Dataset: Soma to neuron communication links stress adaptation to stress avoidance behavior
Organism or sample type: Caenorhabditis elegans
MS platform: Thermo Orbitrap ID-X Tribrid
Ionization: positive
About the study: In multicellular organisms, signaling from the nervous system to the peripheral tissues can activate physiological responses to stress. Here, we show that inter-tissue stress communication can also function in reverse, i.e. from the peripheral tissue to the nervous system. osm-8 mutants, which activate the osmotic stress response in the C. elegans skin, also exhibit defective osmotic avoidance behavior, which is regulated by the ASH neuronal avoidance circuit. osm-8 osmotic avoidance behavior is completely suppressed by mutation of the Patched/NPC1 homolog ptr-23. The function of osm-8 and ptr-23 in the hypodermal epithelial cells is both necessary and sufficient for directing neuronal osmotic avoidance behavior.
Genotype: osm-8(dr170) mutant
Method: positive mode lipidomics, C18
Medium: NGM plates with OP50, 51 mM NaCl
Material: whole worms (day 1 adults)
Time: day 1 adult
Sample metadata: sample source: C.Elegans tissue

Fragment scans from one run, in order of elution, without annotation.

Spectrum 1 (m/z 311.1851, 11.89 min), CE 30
{"mzs": [50.9967,56.0186,56.9404,69.0702,71.9110,75.0045,90.8937,105.9890,144.0002,148.0389,149.8285,151.8950,164.1260,177.2095,187.0224,201.1674,204.1830,214.8450,225.9870,269.0110,287.9988,304.1370], "intensities": [91,80,81,87,96,82,84,82,78,84,100,83,79,95,86,98,94,89,83,99,90,100]}

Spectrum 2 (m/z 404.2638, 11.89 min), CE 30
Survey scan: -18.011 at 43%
{"mzs": [93.0636,94.9739,219.8987,224.7494], "intensities": [82,74,73,100]}

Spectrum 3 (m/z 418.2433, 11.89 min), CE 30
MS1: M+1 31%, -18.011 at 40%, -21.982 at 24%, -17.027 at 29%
{"mzs": [74.0968,74.3483,77.8455,85.8951,95.8058,100.6273,163.9955], "intensities": [92,96,100,90,94,99,99]}

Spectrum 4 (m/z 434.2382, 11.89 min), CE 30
{"mzs": [88.1120,123.0816,180.2330,340.4172], "intensities": [100,59,56,65]}

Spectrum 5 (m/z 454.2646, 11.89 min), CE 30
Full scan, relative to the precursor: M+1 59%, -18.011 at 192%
{"mzs": [53.7700,65.1062,67.4037,69.6355,346.3769,357.8187,391.4165], "intensities": [91,98,97,93,100,99,90]}

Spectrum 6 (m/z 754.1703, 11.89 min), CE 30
{"mzs": [184.0733,185.0766], "intensities": [100,4]}

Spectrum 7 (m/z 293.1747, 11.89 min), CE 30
{"mzs": [58.6371,61.9117,61.9966,116.4179,138.9066], "intensities": [98,90,90,87,100]}

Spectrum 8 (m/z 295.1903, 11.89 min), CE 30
{"mzs": [91.9610,272.1761], "intensities": [90,100]}

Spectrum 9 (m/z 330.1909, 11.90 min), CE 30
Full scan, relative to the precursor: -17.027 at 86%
{"mzs": [57.1223,59.2023,78.4005,88.1121,94.9830,231.0485,253.6607], "intensities": [97,72,89,79,70,89,100]}

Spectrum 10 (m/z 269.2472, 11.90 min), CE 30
{"mzs": [55.2597,60.9512,84.6204,109.1011,121.1024,131.2064,136.4575], "intensities": [89,83,70,78,89,100,90]}

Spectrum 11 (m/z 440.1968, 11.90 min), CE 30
{"mzs": [50.6663,68.2624,88.1112,114.4177,200.8070,211.7588], "intensities": [84,98,95,88,100,79]}

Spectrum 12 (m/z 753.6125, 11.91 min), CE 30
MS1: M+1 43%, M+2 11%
{"mzs": [184.0733], "intensities": [100]}

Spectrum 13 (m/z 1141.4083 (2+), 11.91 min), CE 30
{"mzs": [184.0731,185.0764,464.3127,511.3899,570.5417,592.5247,593.5364,716.5226,717.5267,753.6135,754.6176,775.5943,776.5975,777.5903,1729.8282], "intensities": [100,5,5,13,7,16,7,15,7,14,6,27,11,5,4]}

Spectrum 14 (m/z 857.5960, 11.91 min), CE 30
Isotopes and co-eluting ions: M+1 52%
{"mzs": [111.9818,146.9821,184.0742,357.1063,460.4987,486.2891,570.5503,592.5270,716.5192,717.2802,775.5954], "intensities": [12,75,27,15,12,13,40,79,78,13,100]}

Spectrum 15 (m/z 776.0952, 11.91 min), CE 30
{"mzs": [86.0963,146.9817,570.5468,571.5499,592.5291,593.5329,716.5215,717.5245], "intensities": [21,100,26,10,52,21,27,14]}

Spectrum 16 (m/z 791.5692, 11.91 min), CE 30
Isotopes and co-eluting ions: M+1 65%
{"mzs": [86.0963,162.9554,184.0736,311.0470,570.5527,732.4926,774.6779,791.5663], "intensities": [54,100,48,15,18,77,17,33]}

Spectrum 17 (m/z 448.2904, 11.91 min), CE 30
{"mzs": [77.1085,77.3660,88.1119,160.4041,196.0618], "intensities": [44,49,100,39,44]}

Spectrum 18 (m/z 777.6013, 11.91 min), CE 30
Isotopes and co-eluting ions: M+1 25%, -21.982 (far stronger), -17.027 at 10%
{"mzs": [86.0970,95.0309,109.1015,146.9821,174.2159,185.1540,353.3066,475.3099,559.0833,572.5581,594.5343,595.5389,637.5168,719.5281], "intensities": [15,13,18,100,12,14,27,16,13,16,29,23,41,21]}

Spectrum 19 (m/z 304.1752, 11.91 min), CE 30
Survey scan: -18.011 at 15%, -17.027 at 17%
{"mzs": [54.2617,90.6934,101.4222,113.0601,113.5588,132.7089], "intensities": [100,77,92,91,96,92]}

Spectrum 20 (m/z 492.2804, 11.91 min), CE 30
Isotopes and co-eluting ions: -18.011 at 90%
{"mzs": [102.1278,270.8417,349.1393,378.8374], "intensities": [100,61,55,59]}

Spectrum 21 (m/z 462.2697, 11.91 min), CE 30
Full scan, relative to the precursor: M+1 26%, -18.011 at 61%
{"mzs": [60.4977,67.7408,79.4145,98.2195,98.2555,130.3902,183.0950,401.5968], "intensities": [77,95,100,84,80,92,90,88]}

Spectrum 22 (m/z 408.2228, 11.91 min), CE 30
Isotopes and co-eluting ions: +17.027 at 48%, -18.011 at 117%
{"mzs": [53.9851,101.1041,123.0814,137.0970,137.9731], "intensities": [87,100,96,90,91]}

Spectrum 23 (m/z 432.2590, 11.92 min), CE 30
{"mzs": [88.1119,113.0604,236.1103,237.1599], "intensities": [100,32,29,29]}

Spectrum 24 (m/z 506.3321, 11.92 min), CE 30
{"mzs": [88.1127,130.0589,135.0993,321.8117], "intensities": [100,61,78,72]}

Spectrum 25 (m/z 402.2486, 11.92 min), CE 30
{"mzs": [88.1119,99.0434,153.8557,221.9201], "intensities": [100,47,49,41]}

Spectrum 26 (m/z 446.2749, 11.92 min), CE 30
{"mzs": [51.6411,62.3485,73.8346,86.4696,88.1119,177.0225], "intensities": [48,45,54,42,100,54]}

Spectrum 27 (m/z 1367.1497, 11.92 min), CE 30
{"mzs": [163.6472,440.6543], "intensities": [100,91]}

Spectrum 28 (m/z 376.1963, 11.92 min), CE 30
{"mzs": [88.1118,113.0604,288.9932,341.4022], "intensities": [100,50,42,40]}

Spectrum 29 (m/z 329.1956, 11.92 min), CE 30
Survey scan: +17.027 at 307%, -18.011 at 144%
{"mzs": [57.4869,76.7183,123.1136,133.8034,171.5558,177.8607,183.7963], "intensities": [81,97,99,100,84,87,96]}

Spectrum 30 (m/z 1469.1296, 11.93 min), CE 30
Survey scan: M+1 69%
{"mzs": [184.0731,753.6097], "intensities": [100,10]}

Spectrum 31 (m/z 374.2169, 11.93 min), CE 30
{"mzs": [88.1120,126.0435,208.1969,213.0329,280.8097], "intensities": [100,67,65,65,83]}

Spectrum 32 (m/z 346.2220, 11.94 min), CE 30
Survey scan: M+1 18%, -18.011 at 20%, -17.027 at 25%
{"mzs": [54.0687,105.0558,217.0079,276.8110,288.2733,296.8252,336.3387], "intensities": [96,77,100,83,75,78,82]}

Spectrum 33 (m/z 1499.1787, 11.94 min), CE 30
{"mzs": [184.0731,746.5760], "intensities": [100,5]}

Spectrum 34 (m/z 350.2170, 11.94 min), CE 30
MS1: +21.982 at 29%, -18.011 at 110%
{"mzs": [51.7383,66.3535,66.9268,72.3497,74.9759,102.5312], "intensities": [88,88,89,100,84,84]}

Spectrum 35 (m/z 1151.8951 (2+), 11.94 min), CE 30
{"mzs": [184.0741,306.1949,442.4061,453.5999,492.9996,570.5419,592.5301,593.5352,716.5216,717.5329,721.8523,775.5963,776.6068,1171.7180,2296.9368], "intensities": [15,14,13,11,12,17,64,29,48,15,13,100,32,12,16]}

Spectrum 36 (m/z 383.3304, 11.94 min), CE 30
{"mzs": [287.5865,367.5366,383.3307], "intensities": [22,27,100]}

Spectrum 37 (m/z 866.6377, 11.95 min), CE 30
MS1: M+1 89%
{"mzs": [184.0735,358.1364,441.0654,521.4526,607.9808,687.1331], "intensities": [100,25,34,28,28,25]}

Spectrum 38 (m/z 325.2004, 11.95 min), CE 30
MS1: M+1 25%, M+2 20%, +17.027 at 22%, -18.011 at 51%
{"mzs": [123.0802,129.1689,169.0878,316.2420], "intensities": [100,71,79,74]}

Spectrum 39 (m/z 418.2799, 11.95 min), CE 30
{"mzs": [60.0272,64.0132,88.1118,97.0648,415.4403], "intensities": [37,36,100,39,34]}

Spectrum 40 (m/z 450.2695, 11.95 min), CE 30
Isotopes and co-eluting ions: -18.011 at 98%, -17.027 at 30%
{"mzs": [59.0604,73.8933,88.1120,340.8284], "intensities": [92,57,100,61]}
